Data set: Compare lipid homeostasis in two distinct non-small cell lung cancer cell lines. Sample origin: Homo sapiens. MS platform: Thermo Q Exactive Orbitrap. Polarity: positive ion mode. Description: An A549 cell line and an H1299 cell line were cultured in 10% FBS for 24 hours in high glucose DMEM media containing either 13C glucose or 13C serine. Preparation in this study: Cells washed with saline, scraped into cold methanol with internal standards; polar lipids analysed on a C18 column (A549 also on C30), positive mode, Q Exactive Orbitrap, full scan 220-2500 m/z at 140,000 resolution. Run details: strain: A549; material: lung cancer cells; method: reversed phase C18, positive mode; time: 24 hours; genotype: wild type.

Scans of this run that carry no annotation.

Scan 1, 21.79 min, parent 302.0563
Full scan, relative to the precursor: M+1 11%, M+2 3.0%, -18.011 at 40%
66.0157 65
88.9846 78
91.9908 77
228.7517 84
288.0201 100

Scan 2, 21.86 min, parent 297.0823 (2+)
73.0466 3
91.0571 2
225.0427 3
266.9981 4
281.0500 11
283.0297 19
299.0608 100

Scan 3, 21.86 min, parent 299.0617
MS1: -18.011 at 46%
73.0468 13
77.0381 9
206.9085 8
267.0180 16
268.9982 15
270.1857 8
283.0482 66
285.0278 100
290.0135 9
299.0627 12

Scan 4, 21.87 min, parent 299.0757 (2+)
91.0571 2
227.0391 2
268.9957 4
283.0475 10
285.0272 19
301.0586 100

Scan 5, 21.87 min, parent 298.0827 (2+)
91.0572 2
267.9983 3
282.0507 10
284.0301 19
300.0615 100

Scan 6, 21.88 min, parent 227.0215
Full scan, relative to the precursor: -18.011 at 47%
68.9712 86
83.0853 100

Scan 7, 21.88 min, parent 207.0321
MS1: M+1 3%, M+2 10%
73.0468 6
91.0569 8
176.9845 11
192.0085 7
192.9807 14
207.0310 100

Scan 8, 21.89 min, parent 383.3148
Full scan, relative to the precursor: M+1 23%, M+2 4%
57.0700 80
67.0541 15
71.0854 100
81.0697 56
85.1010 61
95.0853 81
127.1119 15
137.1325 15
155.1429 58
383.3181 64

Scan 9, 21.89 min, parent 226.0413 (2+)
91.0542 3
226.0423 8
228.0401 100
230.0194 12

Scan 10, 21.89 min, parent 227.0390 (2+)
58.6690 4
69.0699 5
71.0854 6
95.0851 4
117.7876 4
193.1388 3
209.7456 3
227.0376 18
229.0368 100
231.0169 11

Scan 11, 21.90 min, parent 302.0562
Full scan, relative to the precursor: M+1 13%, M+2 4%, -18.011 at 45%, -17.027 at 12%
54.5048 77
54.6836 75
82.1948 80
85.2536 84
93.0646 87
93.9562 76
110.7389 94
129.7119 93
132.6987 100
180.9189 99

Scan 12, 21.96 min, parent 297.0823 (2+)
73.0467 3
91.0572 3
225.0423 3
266.9986 3
281.0500 11
283.0297 20
299.0609 100

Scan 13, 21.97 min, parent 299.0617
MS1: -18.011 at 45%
65.9811 6
73.0470 11
84.0204 8
115.9632 9
136.0771 9
227.0398 19
268.9953 16
283.0487 55
285.0270 100

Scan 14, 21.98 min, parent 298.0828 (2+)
91.0571 2
267.9984 3
282.0506 11
284.0301 18
300.0614 100

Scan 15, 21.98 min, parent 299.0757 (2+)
73.0466 3
267.0178 2
268.9955 2
283.0482 9
285.0269 22
301.0584 100

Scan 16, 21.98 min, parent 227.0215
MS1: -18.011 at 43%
69.0695 100
101.9105 80

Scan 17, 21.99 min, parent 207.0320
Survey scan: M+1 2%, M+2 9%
73.0469 8
85.8718 6
91.0569 10
99.0817 6
133.0141 10
176.2162 7
176.9851 7
191.0004 10
192.9806 18
207.0307 100

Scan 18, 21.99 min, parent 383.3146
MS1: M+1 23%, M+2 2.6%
57.0700 91
67.0542 16
69.0698 12
71.0855 100
81.0697 62
85.1010 83
95.0854 92
109.1007 14
155.1427 72
383.3181 79

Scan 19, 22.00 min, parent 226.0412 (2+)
91.0540 4
226.0412 7
228.0402 100
230.0193 9

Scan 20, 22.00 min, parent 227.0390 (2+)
52.8525 3
64.7227 3
88.9409 4
126.4324 4
126.8677 3
144.4100 3
227.0394 20
229.0370 100
231.0157 16
240.5831 4

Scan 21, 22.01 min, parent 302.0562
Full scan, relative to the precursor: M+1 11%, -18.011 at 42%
72.9204 85
85.0129 92
85.0180 87
291.8970 100

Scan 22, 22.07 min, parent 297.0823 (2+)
73.0466 3
91.0571 2
225.0425 2
265.0187 2
266.9981 3
281.0501 11
283.0295 19
299.0607 100

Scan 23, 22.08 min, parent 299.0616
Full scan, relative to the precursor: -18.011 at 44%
73.0467 14
199.8208 9
227.0397 12
267.0169 13
268.9966 16
273.1960 10
283.0487 73
285.0270 100

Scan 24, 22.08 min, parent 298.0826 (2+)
91.0572 2
267.9981 3
282.0503 9
284.0300 17
300.0613 100

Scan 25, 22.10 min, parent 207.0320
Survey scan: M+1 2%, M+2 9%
73.0431 5
73.0468 10
75.0267 7
81.0691 5
91.0572 10
139.1062 5
176.9862 15
191.0007 10
192.9803 10
207.0311 100

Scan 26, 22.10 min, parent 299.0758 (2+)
73.0465 2
267.0164 2
268.9944 3
283.0483 10
285.0273 17
301.0586 100

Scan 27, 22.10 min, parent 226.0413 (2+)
91.0540 2
226.0424 8
228.0401 100
230.0198 11

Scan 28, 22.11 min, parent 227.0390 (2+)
56.5480 3
62.1237 3
69.0699 3
118.3630 3
121.1088 3
144.0856 3
211.0278 3
227.0394 23
229.0363 100
231.0180 12

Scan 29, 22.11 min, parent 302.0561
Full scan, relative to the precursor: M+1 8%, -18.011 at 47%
68.0137 76
186.9669 86
208.2321 84
217.2156 81
266.9416 100

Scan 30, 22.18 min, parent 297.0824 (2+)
73.0466 3
91.0572 2
225.0425 2
265.0191 2
266.9981 4
281.0500 11
283.0298 20
299.0608 100

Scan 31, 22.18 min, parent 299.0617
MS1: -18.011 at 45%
155.0925 9
227.0400 10
268.9968 12
283.0486 49
285.0281 100

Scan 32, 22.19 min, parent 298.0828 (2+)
267.9986 3
282.0508 9
284.0303 18
300.0615 100

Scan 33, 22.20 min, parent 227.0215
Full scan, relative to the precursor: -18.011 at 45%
63.9072 51
69.0696 100
79.0160 56
83.0852 81
91.9682 58
174.1111 66

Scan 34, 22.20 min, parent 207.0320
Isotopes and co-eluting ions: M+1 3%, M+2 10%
77.9515 6
91.0567 9
95.1148 6
131.1708 6
133.0136 7
164.1339 6
191.0005 14
192.9797 15
205.0414 7
207.0312 100

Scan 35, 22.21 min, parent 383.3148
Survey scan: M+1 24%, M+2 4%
57.0700 72
67.0542 20
71.0855 100
81.0697 69
83.0856 9
85.1010 57
95.0852 73
137.1322 11
155.1425 47
383.3190 55

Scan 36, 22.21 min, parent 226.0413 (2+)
91.0538 2
226.0426 9
228.0402 100
230.0192 13

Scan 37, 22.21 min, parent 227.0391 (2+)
66.8437 3
74.6897 3
110.0968 4
190.0923 4
205.7132 4
227.0396 23
229.0369 100
231.0171 7

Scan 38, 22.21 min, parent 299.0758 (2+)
267.0161 2
268.9964 3
283.0482 10
285.0271 18
301.0585 100

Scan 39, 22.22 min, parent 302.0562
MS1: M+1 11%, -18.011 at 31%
134.1573 100
217.4648 90
290.8894 100

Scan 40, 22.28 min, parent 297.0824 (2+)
73.0466 3
91.0571 2
225.0425 2
266.9983 4
281.0502 11
283.0296 18
299.0609 100

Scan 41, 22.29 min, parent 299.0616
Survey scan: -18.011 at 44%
53.0821 10
73.0469 9
91.0573 10
210.1343 10
227.0388 13
268.9976 16
283.0488 69
285.0269 100

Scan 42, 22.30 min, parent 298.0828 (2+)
91.0573 2
267.9987 3
282.0508 9
284.0303 19
300.0616 100

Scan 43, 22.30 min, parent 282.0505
73.0466 15
74.0461 3
91.0571 15
92.0558 2
92.0609 3
226.0434 3
252.0055 3
266.0186 20
267.9987 41
282.0508 100

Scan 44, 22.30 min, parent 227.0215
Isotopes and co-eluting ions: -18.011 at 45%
62.9118 61
69.0701 100
111.1054 69

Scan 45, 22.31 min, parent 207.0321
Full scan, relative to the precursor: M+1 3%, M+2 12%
75.0263 7
88.8903 6
91.0572 8
133.0137 10
169.0338 7
176.9849 8
185.1705 7
190.9999 13
192.9816 17
207.0313 100

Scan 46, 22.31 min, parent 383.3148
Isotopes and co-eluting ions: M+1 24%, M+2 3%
57.0699 81
67.0542 20
71.0854 100
81.0697 52
83.0852 10
85.1010 68
95.0854 69
137.1325 16
155.1426 52
383.3182 61

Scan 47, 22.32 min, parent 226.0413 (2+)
226.0421 7
228.0404 100
229.0186 2
230.0197 10

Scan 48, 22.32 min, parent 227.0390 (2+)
69.0699 4
119.1670 4
130.1811 4
173.9436 4
174.5322 4
192.6025 4
194.3353 4
227.0375 18
229.0367 100
231.0175 8

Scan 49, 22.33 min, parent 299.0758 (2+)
73.0466 2
91.0571 2
268.9959 2
283.0470 11
285.0273 18
301.0586 100

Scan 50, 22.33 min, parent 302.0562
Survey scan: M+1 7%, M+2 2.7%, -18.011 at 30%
51.6925 69
51.9575 83
101.8917 85
105.3937 79
107.3886 87
123.2799 100
125.2471 97

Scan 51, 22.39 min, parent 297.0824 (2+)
73.0467 3
91.0571 2
225.0424 2
266.9984 3
281.0503 11
283.0296 20
299.0608 100

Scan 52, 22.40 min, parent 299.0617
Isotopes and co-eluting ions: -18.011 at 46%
73.0466 17
91.0571 13
268.9975 12
283.0477 67
285.0270 100
299.0601 11

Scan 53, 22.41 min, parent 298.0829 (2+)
91.0571 2
267.9986 3
282.0507 8
284.0302 18
300.0614 100

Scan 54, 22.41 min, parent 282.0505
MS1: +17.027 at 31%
73.0467 14
74.0463 2
91.0572 16
92.0565 4
226.0426 3
252.0037 3
266.0190 19
266.9987 3
267.9986 39
282.0506 100

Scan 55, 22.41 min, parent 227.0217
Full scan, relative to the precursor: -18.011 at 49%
55.0543 86
69.0699 100
120.1085 78
211.0690 81

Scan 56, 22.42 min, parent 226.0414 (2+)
91.0541 3
226.0413 8
228.0403 100
230.0190 14

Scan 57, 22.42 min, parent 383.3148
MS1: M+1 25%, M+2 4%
57.0700 76
67.0541 21
71.0854 100
81.0696 62
83.0857 10
85.1009 72
95.0853 70
137.1326 16
155.1426 66
383.3183 61

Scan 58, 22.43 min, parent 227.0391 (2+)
57.0699 3
65.5674 3
73.2927 3
97.9540 3
147.6964 3
201.7361 4
215.5284 3
227.0385 17
229.0365 100
231.0158 17

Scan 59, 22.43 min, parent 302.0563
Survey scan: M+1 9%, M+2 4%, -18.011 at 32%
57.1293 77
212.0192 86
259.0454 100
300.0761 87

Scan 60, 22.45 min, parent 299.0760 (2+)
73.0465 3
267.0168 2
268.9954 3
283.0486 11
285.0273 17
301.0587 100

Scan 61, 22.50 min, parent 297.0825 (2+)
73.0467 3
91.0572 2
225.0424 3
265.0188 2
266.9984 4
281.0503 12
283.0298 19
299.0609 100

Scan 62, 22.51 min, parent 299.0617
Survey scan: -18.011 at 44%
73.0465 13
91.0574 17
147.9101 9
268.9947 12
283.0476 52
285.0278 100
299.0603 14

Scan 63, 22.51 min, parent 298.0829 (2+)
91.0572 2
267.9986 3
282.0506 10
284.0302 18
300.0613 100

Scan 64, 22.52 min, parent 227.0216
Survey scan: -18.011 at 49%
57.9339 64
69.0699 100
83.0854 84
120.9258 70
157.0832 86

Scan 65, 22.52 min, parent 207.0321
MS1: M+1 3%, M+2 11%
91.0573 7
95.0855 7
123.0598 5
133.0138 7
176.9846 6
191.0015 17
192.9801 15
207.0315 100

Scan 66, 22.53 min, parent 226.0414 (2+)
91.0540 2
210.0295 2
226.0426 9
228.0401 100
230.0198 9

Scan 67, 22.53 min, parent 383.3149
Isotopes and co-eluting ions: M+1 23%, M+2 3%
57.0701 73
67.0543 20
71.0855 100
81.0698 69
85.1010 64
95.0854 91
109.1005 10
127.1112 14
155.1427 66
383.3195 56

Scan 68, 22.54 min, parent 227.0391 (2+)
63.9348 3
69.0699 3
95.0854 4
116.1460 4
136.9292 3
137.3706 3
166.6223 3
227.0384 18
229.0367 100
231.0169 8

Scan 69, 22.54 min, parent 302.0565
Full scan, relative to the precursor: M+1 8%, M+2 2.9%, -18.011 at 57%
62.8427 54
86.4378 64
129.5079 66
140.0070 72
141.3388 74
159.1815 100

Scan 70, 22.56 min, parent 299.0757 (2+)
73.0468 2
267.0145 2
268.9969 3
283.0487 10
285.0268 16
301.0585 100

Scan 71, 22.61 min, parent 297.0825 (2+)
73.0467 3
91.0572 2
225.0426 2
265.0184 2
266.9982 4
281.0500 11
283.0297 19
299.0609 100

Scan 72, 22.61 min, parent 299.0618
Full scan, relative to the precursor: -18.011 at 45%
73.0466 9
78.0595 8
91.0567 9
267.0178 18
268.9951 13
283.0474 61
285.0269 100
299.0605 20

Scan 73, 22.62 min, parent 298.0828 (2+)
91.0572 2
267.9986 3
282.0505 10
284.0301 19
300.0613 100

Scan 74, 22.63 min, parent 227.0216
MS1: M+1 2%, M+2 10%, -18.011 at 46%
53.8453 78
58.3005 70
60.5253 65
63.6751 86
68.1404 86
96.6729 83
108.7390 100
137.7211 81
150.8586 90

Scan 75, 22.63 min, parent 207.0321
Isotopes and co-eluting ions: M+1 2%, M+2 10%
73.0468 7
91.0570 8
114.0700 6
124.1278 6
133.0142 7
191.0003 9
192.9795 17
205.1318 6
207.0312 100

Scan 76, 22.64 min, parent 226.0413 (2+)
226.0413 7
228.0403 100
230.0194 11

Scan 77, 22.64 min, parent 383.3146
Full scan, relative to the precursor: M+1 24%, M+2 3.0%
57.0700 76
67.0541 20
71.0854 100
81.0697 53
85.1009 68
95.0853 72
127.1113 8
137.1319 12
155.1428 54
383.3186 52

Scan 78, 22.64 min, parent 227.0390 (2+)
61.7271 3
69.0700 4
71.0853 3
83.0855 3
95.7991 3
100.5592 4
121.4536 3
227.0386 19
229.0366 100
231.0170 12

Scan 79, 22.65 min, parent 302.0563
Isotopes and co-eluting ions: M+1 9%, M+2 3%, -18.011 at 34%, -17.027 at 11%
54.6408 80
62.7298 80
63.7334 82
77.9300 95
199.4632 100
201.6197 90
275.3181 99

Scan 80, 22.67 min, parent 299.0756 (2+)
268.9956 4
283.0472 11
285.0275 19
301.0587 100

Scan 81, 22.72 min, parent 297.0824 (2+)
73.0467 3
91.0573 2
225.0423 3
266.9984 3
281.0500 11
283.0297 20
299.0609 100

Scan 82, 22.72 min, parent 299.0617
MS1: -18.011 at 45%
68.0620 7
72.9675 7
198.8680 8
225.0403 9
227.0410 9
256.8111 8
268.9964 19
283.0479 60
285.0268 100
299.0597 12

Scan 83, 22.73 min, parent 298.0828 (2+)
91.0571 2
226.0433 2
267.9984 3
282.0506 9
284.0302 17
300.0614 100

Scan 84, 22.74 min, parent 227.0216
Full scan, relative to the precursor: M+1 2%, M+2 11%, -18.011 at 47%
51.9893 86
57.0281 81
135.1175 100

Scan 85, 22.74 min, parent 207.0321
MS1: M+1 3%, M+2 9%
73.0469 7
75.0263 6
89.0137 6
91.0568 5
133.0137 7
169.0346 5
176.9860 9
191.0009 16
192.9798 11
207.0311 100

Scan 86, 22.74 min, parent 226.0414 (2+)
91.0541 3
226.0421 5
228.0403 100
229.0183 2
230.0196 10

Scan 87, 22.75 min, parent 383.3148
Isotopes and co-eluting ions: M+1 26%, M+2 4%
57.0700 77
67.0542 13
71.0854 100
81.0698 60
85.1010 65
95.0853 65
127.1117 16
137.1317 12
155.1429 67
383.3179 73

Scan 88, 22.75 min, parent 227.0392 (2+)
67.4498 3
73.6737 3
139.8323 3
153.0127 3
220.4815 3
222.6468 3
227.0388 19
229.0365 100
230.9967 4
231.0184 9

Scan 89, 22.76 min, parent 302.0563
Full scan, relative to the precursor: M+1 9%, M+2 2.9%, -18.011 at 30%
53.9085 74
89.0272 85
256.7190 100

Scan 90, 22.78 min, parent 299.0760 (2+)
73.0466 3
268.9961 4
283.0480 10
285.0276 19
301.0588 100

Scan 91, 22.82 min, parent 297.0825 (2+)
73.0467 3
225.0423 2
265.0191 2
266.9984 3
281.0502 10
283.0298 19
299.0609 100

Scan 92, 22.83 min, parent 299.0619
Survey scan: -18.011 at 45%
73.0468 12
121.1325 8
209.1433 9
267.0169 12
268.9977 13
283.0485 54
285.0273 100

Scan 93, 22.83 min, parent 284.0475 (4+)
284.0483 8
286.0272 7
302.0591 100

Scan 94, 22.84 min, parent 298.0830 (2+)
91.0572 2
267.9983 3
282.0507 11
284.0303 19
300.0616 100

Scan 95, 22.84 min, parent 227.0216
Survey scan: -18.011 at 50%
58.9929 46
65.0128 49
81.0698 56
95.0851 100
121.1643 54

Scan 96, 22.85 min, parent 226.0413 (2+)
91.0540 2
226.0413 9
228.0401 100
229.0195 2
230.0188 9

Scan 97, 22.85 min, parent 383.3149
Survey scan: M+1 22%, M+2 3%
57.0700 82
67.0543 18
71.0854 100
81.0697 62
85.1010 73
95.0853 79
109.1010 15
137.1321 16
155.1426 59
383.3175 61

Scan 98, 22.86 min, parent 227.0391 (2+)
83.0854 4
95.0854 5
133.8864 4
134.5508 3
156.1429 4
206.5979 3
224.2372 3
227.0388 17
229.0368 100
231.0160 13

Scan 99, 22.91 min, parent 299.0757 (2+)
227.0400 2
268.9971 3
283.0475 10
285.0273 18
301.0586 100

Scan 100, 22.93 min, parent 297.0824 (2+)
73.0467 3
91.0572 2
225.0426 3
266.9984 4
281.0501 11
283.0298 18
299.0609 100

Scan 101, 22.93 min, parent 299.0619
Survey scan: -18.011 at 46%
73.0466 17
75.0437 10
179.9431 9
227.0388 12
268.9947 15
283.0486 57
285.0275 100
291.8827 9
296.2980 9
299.0632 10

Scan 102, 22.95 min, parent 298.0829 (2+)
91.0572 3
267.9988 3
282.0507 9
284.0303 19
300.0616 100

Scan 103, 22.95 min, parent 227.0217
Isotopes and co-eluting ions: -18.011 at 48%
69.0699 92
85.1010 100
98.1089 82
104.9270 79

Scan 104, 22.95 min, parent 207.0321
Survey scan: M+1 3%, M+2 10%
67.0544 6
73.0472 8
91.0574 10
133.0136 8
151.0241 7
176.9851 7
178.9623 6
191.0019 11
192.9792 11
207.0316 100

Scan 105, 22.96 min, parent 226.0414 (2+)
91.0540 2
210.0303 3
226.0422 10
228.0403 100
230.0190 11

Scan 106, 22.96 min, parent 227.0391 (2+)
95.0850 5
97.1013 4
97.6146 3
117.9039 3
121.0178 4
142.8229 4
143.7518 4
227.0391 28
229.0362 100
231.0180 12

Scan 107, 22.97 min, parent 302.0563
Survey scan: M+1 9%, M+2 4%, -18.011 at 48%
56.0320 70
73.9648 84
91.9918 100
117.9314 80
195.8370 83
215.7804 68
286.2525 83

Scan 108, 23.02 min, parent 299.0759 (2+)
267.0155 2
268.9959 4
283.0489 9
285.0271 18
301.0587 100

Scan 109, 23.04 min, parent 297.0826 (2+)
73.0467 3
91.0572 2
225.0425 3
266.9986 3
281.0504 10
283.0298 18
299.0610 100

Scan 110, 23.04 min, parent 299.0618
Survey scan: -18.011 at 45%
75.0435 11
88.9116 9
118.8530 10
121.0977 9
175.0522 10
268.9958 12
283.0470 73
285.0272 100
299.0598 13

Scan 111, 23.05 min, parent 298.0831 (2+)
91.0571 2
267.9989 3
282.0506 10
284.0303 19
300.0616 100

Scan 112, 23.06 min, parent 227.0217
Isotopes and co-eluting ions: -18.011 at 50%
53.9057 49
67.9393 56
69.0699 100
73.1011 67
81.0697 73
121.1314 63
214.2414 69

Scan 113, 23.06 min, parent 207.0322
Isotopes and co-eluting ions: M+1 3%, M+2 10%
73.0469 9
75.0265 8
91.0572 8
128.1290 7
133.0139 9
169.0344 8
176.9848 9
191.0005 17
192.9789 10
207.0315 100

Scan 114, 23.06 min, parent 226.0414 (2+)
226.0421 6
228.0403 100
230.0194 9

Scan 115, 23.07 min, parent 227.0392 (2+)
69.0698 4
80.8219 3
83.0853 5
113.0969 3
121.1605 3
164.3731 3
206.4257 3
227.0383 19
229.0365 100
231.0165 12

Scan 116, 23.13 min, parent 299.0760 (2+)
73.0468 2
268.9950 3
283.0477 10
285.0273 20
301.0587 100

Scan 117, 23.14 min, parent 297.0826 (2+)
73.0467 3
91.0571 3
225.0423 2
265.0185 2
266.9980 3
281.0500 10
283.0297 19
299.0608 100

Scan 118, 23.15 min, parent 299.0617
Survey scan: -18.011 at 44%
73.0466 17
117.0228 7
167.8063 8
267.0159 17
268.9956 22
283.0486 53
285.0273 100
299.0588 12
